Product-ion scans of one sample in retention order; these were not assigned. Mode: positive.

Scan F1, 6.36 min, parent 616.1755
616.176  999
557.160  394
558.163  132
614.176  57
347.178  39
559.166  38
498.141  33
235.117  28
556.173  27
558.522  25
499.153  24
557.237  24
555.159  22
348.179  21
544.160  21
334.154  19
601.158  19
315.190  18

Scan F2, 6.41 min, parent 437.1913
437.193  999
280.147  216
120.082  185
304.128  156
303.119  148
333.105  134
218.156  132
284.130  126
317.193  124
186.961  122
302.103  122
151.017  121
273.088  116
421.118  113
435.288  111
121.086  108
102.052  105
216.125  105

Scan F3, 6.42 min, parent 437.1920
437.188  999
120.082  187
280.139  180
135.079  171
281.147  142
418.394  128
91.050  115
95.094  115
107.088  107
319.206  106
98.981  104
108.964  104
195.985  101
337.155  100
279.116  98
435.383  98
150.061  96
161.054  96

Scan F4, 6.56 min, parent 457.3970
457.397  999
158.083  294
398.329  282
116.072  274
380.318  224
112.077  192
82.069  130
247.079  112
137.135  111
341.189  109
267.100  108
141.899  103
339.180  103
132.988  102
400.351  102
110.071  100
109.099  99
114.054  98

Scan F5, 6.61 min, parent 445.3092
445.311  999
215.124  131
409.183  123
91.054  121
87.023  109
229.157  99
216.059  91
269.081  88
413.994  86
308.993  79
317.128  79
221.942  78
250.094  77
411.236  74
211.144  73
239.099  73
202.933  72
214.094  72

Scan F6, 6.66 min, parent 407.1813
407.179  999
172.079  112
296.147  102
324.225  93
337.136  93
267.105  92
84.084  90
169.099  90
191.987  89
242.124  88
243.168  87
122.101  82
188.956  82
222.102  82
210.027  80
198.167  79
210.965  78
255.140  78

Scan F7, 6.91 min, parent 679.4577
679.461  999
82.069  55
366.129  55
558.170  50
533.310  47
95.083  43
243.102  42
188.099  41
677.877  41
337.134  39
115.041  38
347.185  38
643.121  38
234.146  36
503.747  36
217.144  35
147.076  35
309.283  35

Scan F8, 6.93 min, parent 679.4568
679.461  999
365.146  210
455.161  154
133.087  144
338.905  129
602.036  125
151.081  114
355.373  114
321.237  110
595.096  109
596.751  109
279.040  107
234.015  105
381.164  103
391.202  103
322.135  102
378.247  102
333.144  100

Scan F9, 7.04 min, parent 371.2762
371.274  999
328.228  95
327.235  80
166.929  70
111.085  66
194.075  64
369.289  61
140.107  60
261.893  59
223.173  58
329.985  58
149.108  57
149.125  57
360.137  57
254.924  56
118.037  55
133.108  55
233.228  55

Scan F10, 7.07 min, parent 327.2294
327.228  999
325.210  135
202.118  63
120.080  62
195.137  61
119.050  59
143.045  59
275.150  58
309.129  58
191.109  57
244.117  57
124.086  56
131.081  52
161.006  52
234.213  52
257.137  52
307.228  52
109.103  49

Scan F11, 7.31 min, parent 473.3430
473.344  999
225.089  105
173.129  93
428.346  80
427.271  78
326.226  77
95.087  76
348.219  72
131.090  68
187.843  65
192.073  65
202.935  65
156.076  61
297.286  61
399.224  60
263.191  59
260.194  58
343.215  58

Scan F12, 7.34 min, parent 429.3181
429.316  999
324.329  140
325.329  134
295.981  65
172.011  62
309.269  62
110.069  59
135.115  58
199.075  58
323.239  58
225.157  54
361.187  54
169.083  51
284.948  51
370.199  51
132.101  51
123.120  50
246.898  50

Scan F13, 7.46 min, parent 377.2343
119.017  999
105.001  792
87.044  334
120.020  254
86.988  163
177.019  163
209.046  163
77.008  161
85.107  159
121.095  159
121.017  133
224.145  129
187.089  127
197.141  127
227.146  127
263.092  123
52.902  121
143.109  119

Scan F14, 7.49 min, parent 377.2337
119.016  999
105.001  438
177.026  208
91.024  175
87.043  144
221.105  128
343.215  128
85.106  126
149.028  126
106.007  125
133.974  123
310.841  123
121.019  119
321.096  119
351.133  118
292.833  112
299.170  112
257.061  107

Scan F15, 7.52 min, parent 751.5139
751.515  999
576.507  164
283.262  71
577.508  63
166.016  60
377.208  53
135.117  52
246.237  52
177.114  51
110.104  50
474.343  50
686.944  50
283.167  48
119.050  48
209.009  47
323.253  47
385.019  47
318.014  46

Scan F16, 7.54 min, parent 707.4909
707.492  999
327.229  57
537.487  51
133.086  41
343.209  36
538.473  36
155.082  30
697.161  30
299.263  29
173.126  28
400.289  27
177.109  27
283.260  26
407.251  26
524.265  26
580.695  26
199.176  25
272.081  25

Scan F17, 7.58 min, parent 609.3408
609.338  999
327.230  189
328.231  79
311.257  42
291.223  37
579.168  33
321.233  32
313.203  30
322.244  29
301.145  28
311.191  26
569.190  25
317.216  23
445.751  23
177.133  22
267.104  22
305.250  22
342.221  22

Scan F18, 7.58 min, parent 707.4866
707.491  999
537.483  399
327.229  395
321.231  212
405.292  201
291.223  178
384.282  176
499.273  176
622.040  174
146.982  167
83.084  162
85.098  162
534.868  162
343.234  158
321.276  156
563.296  156
203.151  153
429.118  151

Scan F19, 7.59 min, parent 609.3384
609.339  999
327.227  118
328.235  93
313.212  64
321.229  42
285.243  39
177.130  36
329.236  33
283.266  32
105.074  26
323.249  25
334.265  25
458.243  24
253.124  23
293.207  23
221.137  22
377.246  22
529.283  22

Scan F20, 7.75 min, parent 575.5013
291.225  999
575.497  962
247.206  868
327.236  729
155.107  649
292.242  649
121.097  642
301.145  620
205.093  525
239.225  525
289.103  511
109.064  496
130.114  496
305.189  474
325.279  467
111.110  459
135.124  459
258.075  459

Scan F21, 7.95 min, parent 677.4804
677.476  999
348.287  119
369.209  89
349.288  87
329.245  68
351.253  55
330.230  54
370.208  54
352.262  52
371.201  42
332.090  40
90.063  39
115.095  37
392.206  37
675.416  36
183.140  35
404.736  35
328.240  33

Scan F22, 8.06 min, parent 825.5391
497.278  999
351.249  369
498.280  313
352.253  101
441.209  69
305.242  54
499.278  51
515.276  38
519.263  37
442.219  34
234.101  32

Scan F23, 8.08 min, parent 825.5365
497.277  999
351.250  332
498.281  280
352.251  135
499.283  69
305.247  39
441.217  39
349.272  33

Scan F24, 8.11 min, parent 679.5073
351.249  999
352.251  246
305.243  193
353.261  146
349.232  55
306.248  46
677.477  38
349.269  33
350.268  30

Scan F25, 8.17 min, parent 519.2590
519.259  999
363.170  123
307.108  86
251.048  70
308.112  49
419.231  45
364.174  30
298.142  22
517.370  20
309.272  19
351.251  19
420.057  19
215.116  19
237.108  18
505.509  18
420.238  18
321.140  18
199.038  17

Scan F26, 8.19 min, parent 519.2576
519.259  999
251.050  235
363.173  94
305.243  86
419.229  73
307.112  70
103.064  66
351.253  66
248.180  63
141.064  62
178.067  60
517.360  59
152.057  59
268.936  55
116.075  54
193.125  54
303.196  54
466.272  53

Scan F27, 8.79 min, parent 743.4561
383.222  999
384.225  225
575.500  142
385.224  101

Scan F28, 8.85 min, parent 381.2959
214.245  999
173.129  898
79.061  798
338.338  747
91.058  697
316.317  646
97.029  630
181.130  630
361.296  604
207.111  579
243.139  562
96.089  554
303.305  554
111.116  546
201.169  537
218.006  537
97.099  529
107.084  520

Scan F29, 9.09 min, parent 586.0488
558.015  999
586.045  296
455.987  271
559.012  169
393.961  161
289.944  154
261.102  135
558.133  131
475.993  128
362.336  124
316.208  117
144.998  114
226.982  114
190.901  110
354.011  108
193.096  103
107.060  101
282.143  99

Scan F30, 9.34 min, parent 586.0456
558.011  999
586.042  263
393.964  238
559.010  172
494.032  130
391.961  127
167.106  107
476.002  103
110.108  101
365.148  98
271.003  97
274.933  97
248.986  93
250.928  93
201.175  91
100.084  90
119.015  90
288.934  90

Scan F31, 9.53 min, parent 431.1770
431.175  999
415.145  144
416.135  137
213.141  127
119.084  113
178.997  113
95.084  107
429.315  107
122.101  95
179.125  94
120.099  91
135.114  91
327.289  91
391.115  91
83.084  88
219.061  88
180.978  87
371.171  86

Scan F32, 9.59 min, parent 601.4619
601.463  999
201.181  22
200.094  22
317.163  22
472.703  22
257.160  21
101.066  21
181.948  20
222.143  19
277.143  19
377.153  19
436.362  19
197.110  18
301.139  18
305.259  18
312.922  18
476.040  18
516.379  18

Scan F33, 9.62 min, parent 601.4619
601.463  999
327.236  42
558.007  35
519.536  34
173.152  31
305.140  31
323.256  31
123.085  30
177.106  29
227.076  29
153.127  28
175.140  28
195.126  28
476.010  28
300.102  28
177.127  27
589.474  27
189.122  27

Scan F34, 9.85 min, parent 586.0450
558.011  999
586.046  371
475.993  289
413.982  250
559.013  214
393.974  165
371.966  162
455.977  155
391.975  139
332.963  124
274.938  112
125.991  110
181.027  107
380.101  107
256.125  105
329.966  105
494.121  105
250.119  104

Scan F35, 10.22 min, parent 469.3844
469.387  999
137.142  112
105.031  95
303.241  94
287.123  90
365.350  90
126.093  82
135.120  82
194.180  80
427.136  80
143.111  79
181.942  79
166.088  76
305.231  76
312.887  76
329.187  76
453.210  76
199.024  73

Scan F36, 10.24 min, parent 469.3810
469.385  999
466.534  162
267.104  146
303.300  130
351.226  130
177.064  89
409.247  81
467.235  81
131.086  80
133.094  78
421.261  78
421.338  78
212.191  76
327.106  75
115.891  74
128.076  74
214.254  71
187.075  70

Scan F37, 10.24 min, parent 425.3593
425.359  999
107.088  142
97.103  126
396.235  124
123.079  121
423.271  121
189.114  119
159.003  118
129.100  116
189.174  109
151.081  105
370.168  105
127.071  104
177.162  100
422.299  100
213.048  99
313.204  99
395.029  99

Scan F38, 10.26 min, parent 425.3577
425.356  999
81.071  130
111.116  125
280.137  117
259.095  115
264.094  112
123.122  106
172.988  106
307.235  106
407.191  106
225.119  101
133.080  100
189.021  98
216.094  98
301.188  96
149.045  94
422.322  94
232.134  93

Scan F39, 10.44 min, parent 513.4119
513.408  999
300.182  187
471.374  139
511.428  137
257.307  125
378.008  122
84.047  120
345.029  119
284.274  109
157.094  107
182.187  107
271.027  105
280.859  104
281.263  102
323.153  102
109.096  100
189.164  100
110.109  99

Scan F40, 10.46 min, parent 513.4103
513.412  999
347.182  120
353.338  99
327.192  96
432.324  96
170.093  89
111.116  88
120.045  88
199.072  88
177.138  85
255.111  84
216.118  83
243.075  77
235.148  76
247.098  76
349.307  75
489.823  75
511.340  75

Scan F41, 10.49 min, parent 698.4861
698.487  999
523.474  127
119.084  89
327.229  87
83.088  77
255.167  71
161.138  66
117.091  65
181.062  61
95.087  59
366.185  57
163.142  54
115.111  53
215.178  52
323.064  51
360.200  51
597.470  51
208.219  50

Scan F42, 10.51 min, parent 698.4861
698.483  999
119.084  256
115.110  135
523.479  130
82.074  123
523.463  103
123.111  102
668.281  97
246.146  95
117.089  90
111.053  89
95.091  86
231.187  85
244.139  84
268.255  84
331.261  84
333.998  84
630.143  84

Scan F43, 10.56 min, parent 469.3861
469.388  999
109.031  115
138.121  106
209.133  95
287.172  91
327.221  91
117.069  88
236.051  85
303.837  85
467.360  82
465.797  78
147.045  77
140.063  76
215.259  76
241.043  75
286.221  75
353.163  75
159.113  73

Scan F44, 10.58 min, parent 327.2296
327.229  999
116.980  227
165.114  165
325.214  161
225.179  102
159.128  97
61.984  95
109.043  94
202.862  94
219.904  94
186.092  91
256.261  89
88.078  84
325.152  84
144.996  82
267.163  80
283.079  80
183.127  78

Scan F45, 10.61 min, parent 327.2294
327.228  999
325.216  165
149.031  110
284.154  96
201.127  95
297.334  93
115.968  92
281.151  92
81.069  88
139.079  86
224.869  86
237.192  83
267.107  83
228.160  82
284.217  82
121.099  79
201.161  76
210.872  76

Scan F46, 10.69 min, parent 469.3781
469.383  999
267.936  92
217.130  88
254.233  83
99.046  82
123.080  80
467.406  80
384.181  78
104.976  77
287.172  75
423.242  75
466.527  75
301.216  74
422.274  72
361.187  71
409.208  71
263.184  67
273.118  67

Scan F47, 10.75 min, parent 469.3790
469.384  999
466.535  103
104.968  87
287.169  82
467.365  69
413.206  65
333.192  59
105.864  58
339.166  57
373.976  54
111.093  54
467.529  52
92.055  50
146.965  48
180.990  47
242.945  46
211.034  45
292.946  45

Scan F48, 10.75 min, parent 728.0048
728.006  999
685.440  274
726.441  145
559.449  143
195.000  136
537.478  123
117.959  122
185.137  115
225.125  115
125.129  113
162.901  113
173.154  110
117.091  105
396.196  105
602.471  105
268.826  104
120.966  102
245.094  102

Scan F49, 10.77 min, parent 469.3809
469.384  999
467.532  115
191.104  101
205.125  100
192.997  90
104.971  87
397.947  86
353.208  85
167.078  79
365.009  79
157.034  76
177.133  76
218.071  76
290.102  76
173.011  72
214.854  72
266.169  72
466.533  72

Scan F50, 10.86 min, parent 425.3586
425.356  999
177.007  141
195.075  139
172.996  131
158.994  126
176.982  124
96.925  110
167.038  107
201.049  106
140.997  105
153.017  105
113.059  99
191.002  95
285.120  95
155.002  94
170.993  94
185.015  94
141.022  92

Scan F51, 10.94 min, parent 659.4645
659.461  999
214.100  127
89.066  126
119.087  119
82.994  108
359.222  103
657.526  103
511.999  101
464.931  100
124.090  97
109.106  95
217.192  95
339.074  95
348.172  95
439.279  92
267.124  91
165.076  89
165.095  89

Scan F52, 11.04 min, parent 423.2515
174.991  999
185.009  862
189.006  810
199.026  791
173.006  729
158.992  705
184.981  701
421.229  668
167.032  582
153.019  549
116.982  544
195.069  544
181.052  497
155.032  488
158.019  483
201.018  478
321.140  478
213.012  464

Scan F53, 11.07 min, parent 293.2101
115.964  999
117.959  381
211.946  229
247.971  180
116.974  128
135.971  123
220.754  107
216.883  102
133.977  100
277.133  95
149.018  92
153.942  88
229.968  87
291.166  86
218.130  82
135.930  80
138.094  77
152.084  77

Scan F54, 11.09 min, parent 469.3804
469.381  999
189.009  120
287.169  117
466.539  115
467.180  111
195.062  110
343.193  100
341.195  96
201.044  92
169.034  85
161.007  84
227.055  80
233.113  77
174.030  76
174.059  76
279.206  73
140.998  72
165.027  71

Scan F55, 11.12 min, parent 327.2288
327.228  999
233.902  327
115.964  226
217.885  220
235.893  184
215.888  173
192.874  160
325.211  157
222.864  154
251.910  145
128.963  135
210.884  134
224.866  130
230.869  126
240.876  117
185.876  115
243.885  113
156.981  107

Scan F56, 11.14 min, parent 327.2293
327.230  999
210.881  211
238.877  210
220.867  200
233.900  200
215.888  177
192.872  172
243.885  145
116.972  137
115.965  130
235.897  128
202.873  120
117.964  117
230.873  107
251.906  106
263.895  106
212.872  103
217.877  103

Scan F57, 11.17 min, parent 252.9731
117.960  999
115.966  415
119.956  127
158.077  123
184.000  112
199.094  91
212.034  91
109.097  86
118.962  86
154.054  84
115.055  83
167.994  83
138.040  82
73.933  80
224.181  80
125.970  79
150.071  74
139.987  73

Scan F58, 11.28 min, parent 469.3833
469.386  999
339.179  167
138.100  129
213.048  120
422.245  117
466.532  113
197.077  110
253.989  109
201.022  107
301.002  107
170.996  106
180.081  102
115.966  100
198.997  92
184.026  90
181.049  88
231.060  88
233.198  88

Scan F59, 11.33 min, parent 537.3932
537.393  999
535.329  191
449.215  56
177.151  53
427.155  52
312.765  48
170.059  45
245.126  43
211.040  42
169.107  41
318.793  41
444.800  41
359.048  38
338.178  38
397.779  38
171.030  37
256.068  37
360.968  37

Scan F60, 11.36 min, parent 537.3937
537.393  999
535.327  155
369.210  41
449.220  30
283.266  27
146.917  25
99.119  25
226.903  25
133.971  24
194.189  24
327.031  24
354.816  23
494.011  23
373.319  22
227.113  22
535.390  21
170.999  21
175.016  21

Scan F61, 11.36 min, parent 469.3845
469.386  999
185.013  219
199.024  217
130.997  158
160.979  152
250.998  152
340.180  152
213.038  143
211.077  137
152.974  135
341.173  135
243.168  133
328.244  133
338.152  133
427.189  133
235.096  131
141.000  129
233.049  126

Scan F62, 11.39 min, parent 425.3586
425.358  999
170.995  269
167.034  256
159.006  250
199.023  240
187.008  225
189.008  223
174.988  203
160.988  201
195.073  186
159.028  179
172.984  167
215.053  159
140.996  143
136.050  135
147.003  135
343.178  130
222.120  126

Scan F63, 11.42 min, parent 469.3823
469.383  999
172.991  148
163.986  132
339.188  128
162.937  127
336.159  117
320.995  115
201.019  113
210.082  108
199.021  105
258.079  105
327.236  105
181.048  103
345.196  103
395.204  103
380.210  102
467.652  102
145.020  98

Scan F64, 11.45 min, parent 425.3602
425.356  999
199.011  232
116.980  228
174.989  185
170.996  183
176.987  180
169.046  171
157.018  158
187.007  155
341.193  149
158.991  146
203.027  140
191.005  137
126.968  134
215.049  134
189.002  123
203.057  118
160.993  112

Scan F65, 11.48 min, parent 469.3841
469.382  999
466.528  241
176.984  184
335.154  146
198.994  130
340.180  128
217.039  117
124.989  106
337.171  106
169.038  103
346.134  103
215.026  98
307.127  96
126.966  94
189.002  94
213.024  91
467.356  91
327.225  88

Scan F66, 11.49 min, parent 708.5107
663.451  999
495.266  920
551.325  728
607.389  726
664.455  384
608.395  380
552.328  312
496.270  189
439.203  153
609.398  143
665.456  130
553.330  102
495.330  82
305.242  76
666.450  72
663.552  67
497.270  64
291.237  58

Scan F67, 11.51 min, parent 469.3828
469.383  999
199.017  177
172.992  126
227.107  103
255.077  97
249.105  92
155.033  85
297.122  84
312.884  84
170.991  83
180.973  80
163.036  77
191.002  77
140.074  76
335.160  76
187.004  75
132.991  74
302.214  74

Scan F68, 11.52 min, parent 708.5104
663.454  999
551.327  996
607.390  988
495.265  737
608.391  647
664.456  565
552.331  420
496.267  355
609.400  203
439.202  201
665.457  143
553.335  126
497.270  80
440.210  53
610.403  42
383.136  40
708.503  39
552.403  37

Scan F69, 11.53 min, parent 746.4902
551.328  999
607.387  741
663.456  674
495.264  603
552.331  374
664.455  373
608.393  347
496.269  252
439.203  129
609.395  95
195.003  87
553.331  86
84.044  82
685.436  74
665.464  62
84.086  55
610.385  55
607.483  53

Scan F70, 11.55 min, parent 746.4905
551.328  999
607.392  787
663.453  741
495.266  637
664.459  386
608.389  339
552.331  288
496.267  246
439.195  179
195.003  141
665.469  111
84.047  97
440.201  80
86.096  77
497.256  67
609.398  66
401.125  51
685.434  47

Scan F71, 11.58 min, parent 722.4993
685.433  999
551.331  178
607.392  103
663.448  97
495.266  97
608.402  65
552.322  62
686.436  55
496.269  47
664.457  39
439.206  32

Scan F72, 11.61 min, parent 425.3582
425.363  999
170.994  533
153.023  390
213.043  380
116.971  326
359.205  287
175.008  279
198.999  277
158.997  250
183.046  237
185.011  233
162.982  231
174.987  229
131.006  221
341.196  217
176.985  210
287.120  210
189.003  208

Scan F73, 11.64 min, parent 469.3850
469.382  999
203.019  158
195.059  154
205.051  137
339.163  137
167.153  125
311.970  118
169.021  115
183.041  113
140.983  112
227.104  103
255.069  100
277.058  100
140.067  98
199.028  95
343.211  95
402.141  95
162.045  94

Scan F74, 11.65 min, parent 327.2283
327.226  999
220.871  373
210.882  289
325.218  267
215.889  247
192.869  246
217.888  241
238.880  219
233.900  186
194.869  184
235.892  143
117.959  131
243.885  128
115.963  124
216.889  119
245.875  113
222.867  112
228.897  112

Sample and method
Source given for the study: environmental samples
Instrument: maXis
Preparation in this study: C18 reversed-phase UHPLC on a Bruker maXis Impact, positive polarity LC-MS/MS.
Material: bacterial isolate
Setting: cave
Data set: Cave Bacteria Metabolic Profiling
Accession: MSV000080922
